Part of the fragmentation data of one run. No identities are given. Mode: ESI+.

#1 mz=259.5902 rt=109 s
	61.014 = 4
	84.080 = 4
	98.974 = 100
	99.977 = 7
	116.986 = 17
	129.109 = 4
	130.069 = 5
	156.974 = 5
	158.996 = 15
	159.092 = 4
	177.010 = 4
	180.976 = 7
	198.984 = 4
	223.088 = 7

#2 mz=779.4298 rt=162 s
	183.149 = 8
	213.124 = 65
	214.126 = 8
	227.100 = 6
	341.146 = 23
	426.234 = 12
	427.239 = 6
	437.207 = 5
	454.230 = 64
	455.233 = 10
	539.320 = 32
	540.324 = 8
	550.285 = 7
	551.289 = 6
	567.313 = 70
	568.316 = 23
	664.365 = 8
	779.429 = 100

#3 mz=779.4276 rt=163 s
	211.144 = 8
	213.122 = 80
	214.126 = 12
	227.103 = 10
	340.188 = 7
	341.145 = 20
	409.207 = 5
	426.235 = 18
	437.202 = 7
	454.229 = 61
	455.232 = 17
	539.318 = 33
	540.321 = 12
	567.310 = 89
	568.315 = 34
	569.321 = 6
	664.364 = 7
	779.428 = 100

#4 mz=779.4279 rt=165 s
	183.149 = 9
	211.142 = 11
	213.122 = 76
	227.104 = 10
	340.183 = 6
	341.145 = 30
	426.231 = 21
	437.199 = 8
	454.230 = 60
	455.233 = 22
	539.317 = 37
	540.325 = 13
	550.288 = 7
	567.311 = 100
	568.313 = 21
	569.313 = 6
	664.372 = 6
	779.427 = 84

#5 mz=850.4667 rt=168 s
	213.123 = 88
	214.127 = 13
	227.103 = 9
	341.146 = 33
	358.171 = 10
	426.234 = 16
	454.229 = 53
	455.233 = 10
	508.239 = 10
	525.266 = 29
	610.355 = 8
	621.324 = 13
	638.349 = 100
	639.353 = 26
	640.356 = 8
	666.343 = 20
	667.350 = 9
	850.466 = 28

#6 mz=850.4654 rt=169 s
	213.123 = 97
	214.127 = 11
	227.102 = 13
	341.146 = 37
	358.171 = 12
	426.236 = 22
	454.229 = 65
	455.233 = 15
	508.242 = 10
	525.268 = 35
	526.270 = 9
	610.355 = 11
	621.326 = 9
	638.351 = 100
	639.354 = 37
	666.346 = 24
	667.350 = 9
	850.467 = 30

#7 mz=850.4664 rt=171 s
	213.123 = 100
	214.126 = 8
	227.103 = 11
	341.145 = 36
	342.149 = 8
	358.172 = 11
	426.236 = 14
	454.229 = 56
	455.233 = 13
	525.267 = 30
	526.272 = 10
	610.356 = 9
	621.324 = 13
	638.350 = 92
	639.352 = 35
	666.346 = 23
	667.349 = 14
	850.468 = 33

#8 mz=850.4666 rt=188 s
	213.123 = 100
	214.127 = 16
	227.104 = 16
	341.145 = 38
	342.149 = 9
	358.173 = 10
	426.235 = 20
	454.228 = 54
	455.232 = 22
	508.240 = 9
	525.267 = 32
	610.357 = 10
	621.319 = 14
	638.349 = 82
	639.355 = 35
	666.345 = 25
	667.347 = 16
	850.466 = 28

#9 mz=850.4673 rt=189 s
	213.123 = 100
	227.103 = 9
	341.145 = 44
	342.150 = 9
	358.167 = 13
	426.236 = 17
	454.228 = 45
	455.235 = 11
	525.269 = 29
	526.274 = 9
	610.356 = 8
	621.325 = 11
	638.352 = 84
	639.356 = 30
	666.342 = 27
	667.345 = 14
	735.407 = 8
	850.466 = 20

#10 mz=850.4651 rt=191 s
	213.123 = 100
	214.126 = 15
	227.102 = 13
	341.145 = 37
	426.236 = 16
	454.228 = 55
	455.231 = 14
	497.271 = 11
	525.268 = 39
	526.268 = 10
	610.356 = 8
	621.320 = 17
	622.321 = 8
	638.350 = 92
	639.352 = 44
	666.343 = 33
	667.349 = 16
	850.463 = 31

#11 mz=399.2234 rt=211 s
	120.075 = 9
	132.104 = 8
	144.111 = 8
	193.071 = 8
	210.081 = 10
	211.094 = 100
	211.143 = 7
	212.098 = 15
	221.072 = 7
	223.086 = 12
	227.057 = 9
	240.156 = 7
	245.073 = 7
	249.094 = 7
	316.856 = 7
	337.160 = 10
	339.179 = 7
	383.164 = 18

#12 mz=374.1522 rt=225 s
	70.065 = 4
	84.079 = 5
	94.065 = 4
	98.974 = 6
	102.057 = 5
	182.083 = 5
	209.070 = 100
	210.078 = 32
	211.085 = 48
	212.089 = 7
	215.094 = 5
	224.099 = 4
	229.075 = 4
	237.066 = 6
	252.091 = 5
	253.092 = 4
	342.168 = 9
	372.133 = 25

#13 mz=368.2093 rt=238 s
	67.054 = 7
	148.073 = 10
	173.050 = 8
	182.084 = 8
	197.068 = 16
	209.071 = 29
	209.110 = 8
	210.077 = 81
	211.085 = 33
	212.090 = 9
	236.094 = 45
	251.118 = 10
	282.101 = 25
	297.125 = 31
	335.182 = 9
	350.201 = 23
	352.177 = 8
	368.208 = 100

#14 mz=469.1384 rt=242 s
	120.084 = 8
	154.073 = 10
	159.094 = 9
	199.078 = 5
	213.124 = 8
	238.143 = 6
	243.078 = 6
	246.063 = 100
	247.068 = 27
	264.074 = 8
	265.193 = 5
	295.174 = 6
	297.206 = 6
	305.192 = 6
	313.181 = 6
	375.192 = 6
	405.222 = 6
	423.060 = 6

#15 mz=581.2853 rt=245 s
	115.961 = 7
	198.095 = 7
	201.104 = 8
	238.088 = 7
	282.075 = 11
	310.106 = 39
	311.108 = 8
	352.119 = 11
	454.193 = 6
	466.218 = 10
	491.252 = 14
	492.259 = 7
	514.017 = 7
	535.241 = 100
	536.245 = 39
	537.252 = 7
	556.238 = 19
	581.285 = 43

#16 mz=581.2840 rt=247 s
	198.074 = 5
	209.086 = 6
	211.086 = 14
	239.023 = 5
	288.141 = 7
	310.107 = 34
	311.111 = 12
	406.166 = 6
	420.182 = 14
	421.191 = 6
	478.201 = 6
	489.251 = 6
	491.252 = 11
	525.894 = 6
	535.243 = 100
	536.245 = 34
	537.251 = 6
	581.286 = 69

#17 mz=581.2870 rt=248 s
	212.067 = 6
	225.069 = 5
	305.108 = 6
	310.107 = 61
	311.108 = 10
	353.203 = 6
	420.180 = 13
	421.189 = 8
	463.263 = 7
	466.227 = 6
	491.254 = 16
	492.260 = 8
	517.210 = 5
	520.247 = 5
	535.244 = 100
	536.244 = 24
	537.255 = 16
	581.283 = 44

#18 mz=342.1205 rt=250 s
	74.025 = 6
	86.095 = 8
	110.070 = 5
	145.019 = 5
	182.085 = 9
	182.120 = 6
	198.077 = 15
	203.078 = 7
	210.056 = 6
	210.078 = 67
	211.085 = 100
	212.092 = 29
	213.096 = 7
	219.063 = 5
	254.042 = 5
	255.102 = 5
	259.768 = 5
	342.121 = 67

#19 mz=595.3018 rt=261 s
	124.073 = 6
	207.055 = 6
	266.081 = 5
	310.107 = 78
	311.109 = 11
	312.119 = 5
	420.181 = 19
	421.194 = 8
	467.230 = 6
	505.268 = 19
	505.330 = 5
	506.278 = 6
	533.142 = 5
	549.259 = 100
	550.261 = 40
	551.271 = 8
	593.334 = 5
	595.301 = 77

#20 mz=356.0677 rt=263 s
	98.974 = 5
	144.139 = 9
	172.172 = 5
	175.027 = 5
	179.057 = 13
	207.054 = 100
	208.059 = 13
	209.074 = 8
	211.083 = 5
	219.022 = 52
	220.023 = 9
	237.033 = 19
	238.037 = 7
	244.039 = 17
	246.034 = 6
	253.044 = 27
	255.046 = 10
	256.965 = 7

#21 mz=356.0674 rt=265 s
	144.138 = 11
	172.170 = 8
	179.060 = 13
	181.074 = 12
	207.054 = 100
	208.058 = 13
	210.076 = 6
	219.021 = 60
	220.027 = 8
	225.062 = 7
	226.068 = 5
	237.032 = 23
	244.036 = 17
	253.045 = 28
	255.093 = 5
	256.961 = 10
	263.012 = 7
	264.016 = 6

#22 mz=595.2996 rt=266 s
	207.054 = 8
	225.069 = 6
	238.085 = 5
	247.048 = 5
	266.084 = 4
	310.106 = 33
	311.115 = 7
	312.111 = 6
	392.187 = 5
	420.185 = 10
	466.219 = 8
	505.271 = 24
	506.276 = 5
	549.260 = 100
	550.263 = 32
	551.269 = 6
	593.323 = 5
	595.302 = 41

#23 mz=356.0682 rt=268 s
	179.060 = 27
	181.074 = 7
	207.055 = 100
	208.056 = 10
	211.087 = 5
	219.022 = 57
	220.026 = 8
	225.066 = 7
	237.033 = 38
	238.036 = 8
	244.039 = 27
	253.044 = 18
	255.044 = 12
	256.964 = 5
	262.051 = 6
	263.014 = 9
	273.050 = 4
	281.022 = 4

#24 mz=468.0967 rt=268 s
	207.055 = 16
	219.022 = 10
	225.066 = 9
	237.034 = 4
	244.039 = 12
	247.047 = 100
	253.043 = 15

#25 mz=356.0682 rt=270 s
	179.059 = 26
	180.063 = 6
	181.073 = 7
	207.055 = 100
	208.057 = 10
	211.088 = 6
	219.022 = 49
	220.028 = 19
	225.067 = 8
	237.032 = 26
	238.038 = 7
	244.040 = 33
	253.045 = 20
	254.050 = 6
	255.044 = 5
	256.963 = 10
	263.014 = 12
	274.974 = 6

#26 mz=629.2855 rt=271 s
	186.092 = 5
	211.084 = 5
	310.108 = 33
	311.110 = 5
	421.192 = 4
	466.220 = 4
	539.253 = 11
	540.258 = 4
	583.243 = 100
	584.246 = 47
	585.251 = 11
	610.314 = 4
	629.286 = 33

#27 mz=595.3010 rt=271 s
	282.080 = 5
	310.108 = 18
	311.109 = 6
	420.180 = 9
	505.273 = 11
	507.277 = 6
	549.259 = 100
	550.265 = 38
	551.270 = 6
	595.300 = 18

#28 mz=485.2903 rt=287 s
	113.988 = 31
	142.949 = 25
	153.049 = 32
	158.082 = 32
	211.090 = 100
	310.108 = 32
	319.249 = 27
	329.693 = 25
	334.196 = 29
	337.253 = 46
	385.111 = 24
	396.172 = 27
	412.284 = 51
	413.260 = 35
	413.286 = 54
	443.266 = 30
	452.254 = 30
	470.287 = 38

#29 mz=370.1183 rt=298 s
	146.058 = 4
	162.053 = 31
	163.060 = 4
	174.054 = 82
	175.058 = 9
	181.074 = 5
	197.070 = 100
	198.073 = 12
	209.070 = 99
	210.073 = 16
	211.083 = 5
	352.108 = 23
	370.116 = 16

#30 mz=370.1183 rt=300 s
	162.055 = 21
	174.055 = 80
	175.056 = 5
	181.075 = 5
	197.070 = 94
	198.074 = 16
	209.070 = 100
	210.074 = 15
	211.083 = 6
	352.107 = 13
	353.109 = 7
	370.122 = 16

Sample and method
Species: Pseudomonas aeruginosa
Acquired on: impact
Sample: porcine gastric mucin % w/v: 1; medium: ASMDM artificial sputum medium; setting: static 24-well plate, 37 C; strain: PAO1; time: 72 h
Project: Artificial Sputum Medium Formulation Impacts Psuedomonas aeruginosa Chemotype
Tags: artificial sputum medium, ASM, Biofilm
